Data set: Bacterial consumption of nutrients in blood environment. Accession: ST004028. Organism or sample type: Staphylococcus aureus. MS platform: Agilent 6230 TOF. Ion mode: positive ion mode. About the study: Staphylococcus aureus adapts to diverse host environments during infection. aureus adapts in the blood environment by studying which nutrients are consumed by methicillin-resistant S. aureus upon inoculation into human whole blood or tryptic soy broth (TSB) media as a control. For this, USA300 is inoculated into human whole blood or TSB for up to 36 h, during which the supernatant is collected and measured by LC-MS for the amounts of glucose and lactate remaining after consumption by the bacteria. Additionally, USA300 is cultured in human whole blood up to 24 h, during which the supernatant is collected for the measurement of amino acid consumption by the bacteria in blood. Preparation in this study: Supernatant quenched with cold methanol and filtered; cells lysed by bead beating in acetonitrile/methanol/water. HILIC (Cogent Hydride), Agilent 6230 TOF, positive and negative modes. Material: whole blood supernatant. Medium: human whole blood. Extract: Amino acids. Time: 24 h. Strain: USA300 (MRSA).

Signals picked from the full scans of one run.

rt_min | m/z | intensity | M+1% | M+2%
1.08 | 121.016 | 5.7e4 | - | -
1.08 | 312.166 | 4.6e4 | - | -
1.09 | 585.274 | 7.7e5 | 36 | 9
1.09 | 146.069 | 2.2e5 | - | -
1.09 | 394.205 | 1.1e5 | - | -
1.09 | 324.294 | 1.1e5 | 30 | -
1.11 | 398.246 | 1.3e6 | - | -
1.11 | 376.264 | 8.0e5 | 27 | -
1.11 | 422.306 | 7.2e5 | 28 | -
1.11 | 436.322 | 4.0e5 | - | -
1.11 | 399.255 | 3.9e5 | - | -
1.11 | 286.148 | 3.9e5 | - | -
1.11 | 394.294 | 3.2e5 | - | -
1.11 | 773.495 | 8.8e4 | 50 | -
1.11 | 239.170 | 7.1e4 | - | -
1.11 | 351.221 | 6.7e4 | - | -
1.11 | 222.116 | 5.8e4 | - | -
1.11 | 395.287 | 5.3e4 | - | -
1.11 | 408.301 | 4.8e4 | - | -
1.11 | 250.123 | 4.7e4 | - | -
1.11 | 263.205 | 4.3e4 | - | -
1.11 | 315.144 | 4.2e4 | - | -
1.13 | 505.416 | 1.6e6 | 34 | 7
1.13 | 338.346 | 8.1e5 | 25 | -
1.13 | 353.229 | 2.9e5 | - | -
1.13 | 229.139 | 1.4e5 | - | -
1.13 | 223.087 | 1.0e5 | - | -
1.13 | 199.178 | 8.4e4 | - | -
1.13 | 449.352 | 8.1e4 | - | -
1.13 | 197.157 | 6.6e4 | - | -
1.13 | 209.188 | 5.3e4 | - | -
1.13 | 264.096 | 5.1e4 | - | -
1.13 | 217.183 | 5.1e4 | - | -
1.13 | 443.338 | 4.9e4 | - | -
1.13 | 355.283 | 4.0e4 | - | -
1.14 | 584.266 | 1.4e5 | - | -
1.14 | 228.199 | 1.3e5 | - | -
1.14 | 435.254 | 1.1e5 | - | -
1.14 | 247.112 | 1.1e5 | - | -
1.14 | 459.258 | 9.0e4 | - | -
1.14 | 166.090 | 4.3e4 | - | -
1.16 | 208.100 | 1.9e5 | 16 | -
1.16 | 369.355 | 1.6e5 | 33 | -
1.16 | 245.132 | 1.2e5 | - | -
1.16 | 206.086 | 1.1e5 | - | -
1.16 | 357.281 | 7.0e4 | - | -
1.16 | 234.084 | 5.7e4 | - | -
1.18 | 450.326 | 2.4e5 | - | -
1.18 | 593.337 | 2.1e5 | 41 | -
1.18 | 595.352 | 1.8e5 | 38 | 13
1.18 | 317.139 | 1.7e5 | 16 | -
1.18 | 289.069 | 1.5e5 | - | -
1.18 | 432.312 | 9.8e4 | 32 | -
1.18 | 347.166 | 9.3e4 | - | -
1.18 | 287.152 | 8.5e4 | - | -
1.18 | 339.122 | 8.3e4 | - | -
1.18 | 333.151 | 6.6e4 | - | -
1.18 | 633.262 | 5.0e4 | - | -
1.19 | 415.303 | 6.1e4 | - | -
1.19 | 371.244 | 5.9e4 | - | -
1.21 | 122.095 | 6.1e5 | - | -
1.21 | 88.076 | 5.7e5 | - | -
1.21 | 295.291 | 3.8e5 | 19 | -
1.21 | 160.134 | 2.9e5 | - | -
1.21 | 143.119 | 2.6e5 | - | -
1.21 | 471.110 | 2.0e5 | - | -
1.21 | 473.108 | 1.3e5 | 24 | 17
1.21 | 148.130 | 9.1e4 | - | -
1.21 | 127.111 | 8.7e4 | - | -
1.21 | 83.061 | 6.8e4 | - | -
1.21 | 162.148 | 6.3e4 | - | -
1.21 | 123.094 | 6.2e4 | - | -
1.21 | 163.131 | 6.1e4 | - | -
1.21 | 177.150 | 5.7e4 | - | -
1.21 | 287.227 | 5.0e4 | - | -
1.21 | 57.070 | 4.7e4 | - | -
1.21 | 218.139 | 4.5e4 | - | -
1.23 | 516.247 | 2.5e5 | 41 | -
1.23 | 120.107 | 1.6e5 | - | -
1.23 | 131.106 | 8.6e4 | - | -
1.23 | 178.126 | 7.2e4 | - | -
1.23 | 109.101 | 7.1e4 | - | -
1.23 | 186.061 | 5.1e4 | - | -
1.24 | 60.045 | 5.0e6 | - | -
1.24 | 118.088 | 2.4e6 | - | -
1.24 | 792.606 | 1.3e5 | 55 | 17
1.24 | 113.096 | 7.7e4 | - | -
1.26 | 440.135 | 1.8e5 | 22 | -
1.26 | 174.116 | 8.6e4 | - | -
1.26 | 371.147 | 8.0e4 | - | -
1.26 | 456.110 | 7.3e4 | 22 | -
1.26 | 110.097 | 5.4e4 | - | -
1.28 | 152.072 | 1.9e5 | - | -
1.28 | 183.082 | 1.2e5 | - | -
1.28 | 145.123 | 1.2e5 | - | -
1.28 | 378.199 | 4.4e4 | - | -
1.28 | 365.189 | 4.0e4 | - | -
1.29 | 149.085 | 1.5e5 | 11 | -
1.29 | 160.098 | 1.5e5 | - | -
1.29 | 592.267 | 4.1e4 | - | -
1.31 | 220.121 | 4.0e5 | - | -
1.31 | 204.091 | 1.1e5 | 12 | -
1.31 | 385.224 | 6.9e4 | 24 | -
1.31 | 265.123 | 6.1e4 | - | -
1.31 | 303.081 | 4.5e4 | - | -
1.31 | 173.094 | 4.4e4 | - | -
1.31 | 226.074 | 4.0e4 | - | -
1.33 | 111.117 | 7.6e5 | 10 | -
1.33 | 129.124 | 4.3e5 | - | -
1.33 | 170.155 | 2.3e5 | - | -
1.33 | 467.179 | 2.1e5 | 23 | 7
1.33 | 187.171 | 1.3e5 | - | -
1.33 | 483.154 | 7.9e4 | 29 | -
1.33 | 445.198 | 6.5e4 | - | -
1.33 | 350.092 | 4.5e4 | - | -
1.33 | 242.104 | 4.4e4 | - | -
1.33 | 55.053 | 4.0e4 | - | -
1.34 | 127.050 | 1.3e5 | - | -
1.34 | 69.070 | 1.0e5 | - | -
1.34 | 366.064 | 6.7e4 | - | -
1.34 | 537.397 | 5.5e4 | - | -
1.36 | 190.108 | 8.2e4 | - | -
1.36 | 425.316 | 4.9e4 | - | -
1.36 | 342.208 | 4.2e4 | - | -
1.38 | 130.051 | 1.0e6 | - | -
1.38 | 188.094 | 6.2e5 | 10 | -
1.38 | 295.291 | 4.4e5 | 18 | 35
1.38 | 171.079 | 2.7e5 | - | -
1.38 | 211.147 | 2.0e5 | 15 | -
1.38 | 389.255 | 1.1e5 | - | -
1.38 | 251.189 | 8.8e4 | - | -
1.38 | 146.073 | 7.3e4 | - | -
1.38 | 116.106 | 7.0e4 | - | -
1.38 | 180.103 | 5.8e4 | - | -
1.38 | 309.232 | 5.8e4 | - | -
1.38 | 84.045 | 3.9e4 | - | -
1.39 | 89.061 | 2.1e5 | - | -
1.39 | 132.066 | 1.3e5 | - | -
1.39 | 121.120 | 1.2e5 | - | -
1.39 | 133.119 | 1.1e5 | - | -
1.39 | 229.109 | 7.9e4 | - | -
1.39 | 269.190 | 4.8e4 | 22 | -
1.39 | 252.178 | 4.2e4 | - | -
1.39 | 55.029 | 3.9e4 | - | -
1.41 | 59.050 | 1.2e7 | - | -
1.41 | 117.091 | 7.7e6 | - | -
1.41 | 100.077 | 2.0e6 | - | -
1.41 | 119.106 | 1.5e6 | - | -
1.41 | 105.090 | 7.5e5 | - | -
1.41 | 102.092 | 7.4e5 | 7 | -
1.41 | 84.081 | 6.4e5 | - | -
1.41 | 75.044 | 3.0e5 | - | -
1.41 | 133.087 | 2.3e5 | - | -
1.41 | 146.118 | 1.9e5 | - | -
1.41 | 147.104 | 1.9e5 | - | -
1.41 | 75.079 | 1.3e5 | - | -
1.41 | 73.065 | 9.9e4 | - | -
1.41 | 131.105 | 9.0e4 | - | -
1.41 | 135.105 | 6.3e4 | - | -
1.41 | 215.128 | 5.1e4 | - | -
1.43 | 107.106 | 7.5e4 | - | -
1.43 | 605.145 | 6.8e4 | 27 | 22
1.43 | 116.070 | 5.9e4 | - | -
1.44 | 666.689 | 4.5e4 | 53 | -
1.46 | 537.538 | 4.9e4 | 41 | -
1.46 | 259.098 | 4.8e4 | - | -
1.46 | 85.083 | 4.8e4 | - | -
1.48 | 129.120 | 2.9e5 | - | -
1.48 | 197.131 | 1.5e5 | 16 | -
1.48 | 255.174 | 4.0e4 | 26 | -
1.49 | 195.091 | 1.3e5 | 12 | -
1.49 | 588.459 | 6.3e4 | - | -
1.51 | 192.035 | 1.8e5 | 8 | -
1.51 | 227.100 | 5.3e4 | - | -
1.51 | 440.218 | 4.7e4 | 41 | -
1.53 | 367.243 | 6.6e5 | 25 | 4
1.53 | 273.171 | 1.2e5 | - | -
1.53 | 428.376 | 1.1e5 | - | -
1.53 | 447.298 | 9.5e4 | - | -
1.53 | 249.094 | 9.2e4 | - | -
1.53 | 411.050 | 7.2e4 | - | -
1.53 | 478.315 | 5.1e4 | - | -
1.53 | 368.428 | 5.1e4 | - | -
1.53 | 505.340 | 4.1e4 | - | -
1.54 | 188.203 | 2.7e5 | 13 | -
1.54 | 426.361 | 2.6e5 | 27 | -
1.54 | 331.213 | 1.8e5 | 17 | -
1.54 | 389.255 | 1.5e5 | 24 | -
1.54 | 400.346 | 1.4e5 | 26 | -
1.54 | 328.289 | 1.2e5 | 20 | -
1.54 | 261.128 | 9.0e4 | 19 | -
1.54 | 424.347 | 7.4e4 | - | -
1.54 | 131.055 | 5.4e4 | - | -
1.54 | 300.293 | 4.2e4 | - | -
1.56 | 130.159 | 1.2e7 | 10 | -
1.56 | 171.187 | 7.4e5 | - | -
1.56 | 215.071 | 2.3e5 | 8 | -
1.56 | 186.224 | 1.9e5 | 13 | -
1.56 | 549.082 | 1.0e5 | 20 | 18
1.56 | 140.011 | 1.0e5 | - | -
